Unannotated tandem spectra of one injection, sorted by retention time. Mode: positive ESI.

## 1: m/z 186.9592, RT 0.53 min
| m/z | rel. int. |
|---|---|
| 114.973 | 100 |
| 115.055 | 19 |
| 128.950 | 27 |
| 131.978 | 27 |
| 136.953 | 39 |
| 140.087 | 18 |
| 145.934 | 20 |
| 146.962 | 23 |
| 149.967 | 21 |
| 154.971 | 33 |
| 159.970 | 93 |
| 163.941 | 32 |
| 177.980 | 23 |
| 181.952 | 84 |

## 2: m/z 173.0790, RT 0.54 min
| m/z | rel. int. |
|---|---|
| 83.049 | 7 |
| 84.957 | 6 |
| 90.054 | 5 |
| 132.004 | 6 |
| 146.961 | 6 |
| 148.978 | 11 |
| 150.014 | 20 |
| 153.952 | 4 |
| 155.109 | 5 |
| 156.101 | 6 |
| 173.079 | 100 |

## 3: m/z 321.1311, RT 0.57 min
| m/z | rel. int. |
|---|---|
| 237.060 | 4 |
| 261.129 | 12 |
| 274.115 | 5 |
| 319.137 | 91 |
| 321.132 | 100 |

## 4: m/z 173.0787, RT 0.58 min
| m/z | rel. int. |
|---|---|
| 80.988 | 10 |
| 83.087 | 9 |
| 90.052 | 12 |
| 114.095 | 10 |
| 122.015 | 11 |
| 130.900 | 10 |
| 150.992 | 9 |
| 164.981 | 4 |
| 173.079 | 100 |

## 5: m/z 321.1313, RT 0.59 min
| m/z | rel. int. |
|---|---|
| 83.084 | 7 |
| 121.067 | 6 |
| 131.003 | 6 |
| 157.995 | 4 |
| 163.026 | 5 |
| 171.139 | 4 |
| 178.084 | 7 |
| 205.094 | 4 |
| 258.031 | 5 |
| 319.137 | 100 |
| 321.131 | 97 |

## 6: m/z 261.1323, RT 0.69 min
| m/z | rel. int. |
|---|---|
| 81.074 | 76 |
| 85.060 | 28 |
| 86.100 | 74 |
| 111.108 | 64 |
| 132.101 | 58 |
| 162.930 | 48 |
| 165.082 | 82 |
| 173.956 | 62 |
| 188.081 | 52 |
| 188.866 | 76 |
| 193.028 | 68 |
| 244.119 | 80 |
| 250.015 | 100 |

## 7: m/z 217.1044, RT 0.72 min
| m/z | rel. int. |
|---|---|
| 84.959 | 10 |
| 92.035 | 13 |
| 132.042 | 10 |
| 132.925 | 11 |
| 133.924 | 6 |
| 146.997 | 7 |
| 158.116 | 8 |
| 175.932 | 12 |
| 178.929 | 5 |
| 183.089 | 11 |
| 198.994 | 10 |
| 199.102 | 7 |
| 209.087 | 12 |
| 217.104 | 100 |

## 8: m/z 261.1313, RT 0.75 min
| m/z | rel. int. |
|---|---|
| 100.041 | 9 |
| 128.082 | 5 |
| 155.001 | 10 |
| 168.097 | 6 |
| 172.975 | 7 |
| 200.092 | 11 |
| 209.120 | 7 |
| 214.055 | 6 |
| 214.109 | 7 |
| 218.165 | 4 |
| 234.124 | 7 |
| 244.121 | 7 |
| 261.133 | 100 |

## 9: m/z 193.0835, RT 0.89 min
| m/z | rel. int. |
|---|---|
| 107.948 | 9 |
| 108.073 | 16 |
| 135.048 | 5 |
| 150.088 | 31 |
| 164.986 | 28 |
| 175.017 | 15 |
| 179.060 | 20 |
| 193.085 | 100 |

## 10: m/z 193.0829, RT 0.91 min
| m/z | rel. int. |
|---|---|
| 82.071 | 17 |
| 86.063 | 12 |
| 103.052 | 8 |
| 132.046 | 14 |
| 134.059 | 15 |
| 135.064 | 18 |
| 152.981 | 26 |
| 168.922 | 14 |
| 174.090 | 18 |
| 175.102 | 13 |
| 180.011 | 9 |
| 181.953 | 8 |
| 193.084 | 100 |

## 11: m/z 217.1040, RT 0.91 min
| m/z | rel. int. |
|---|---|
| 95.085 | 9 |
| 121.020 | 11 |
| 133.007 | 13 |
| 140.078 | 10 |
| 144.080 | 12 |
| 146.058 | 9 |
| 151.935 | 9 |
| 155.069 | 8 |
| 169.956 | 6 |
| 175.183 | 8 |
| 215.124 | 9 |
| 215.227 | 4 |
| 217.106 | 100 |

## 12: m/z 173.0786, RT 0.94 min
| m/z | rel. int. |
|---|---|
| 84.958 | 53 |
| 86.097 | 26 |
| 99.004 | 31 |
| 122.007 | 19 |
| 126.970 | 15 |
| 128.109 | 15 |
| 131.924 | 14 |
| 145.063 | 13 |
| 148.978 | 11 |
| 149.962 | 18 |
| 154.092 | 19 |
| 154.968 | 10 |
| 167.929 | 12 |
| 173.080 | 100 |

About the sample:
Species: Homo sapiens
MS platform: maXis
Preparation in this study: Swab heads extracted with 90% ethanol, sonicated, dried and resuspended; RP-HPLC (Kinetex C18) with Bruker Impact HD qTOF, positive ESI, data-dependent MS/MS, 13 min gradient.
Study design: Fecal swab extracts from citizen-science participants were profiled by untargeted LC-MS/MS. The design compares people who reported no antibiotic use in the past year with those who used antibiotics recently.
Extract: 90% ethanol
Method: RP C18 LC-MS/MS positive, maXis qTOF
Material: feces (swab extract)
Title: AMG 500 antibiotics 09222016
Keywords: Fecal, American Gut, antibiotic
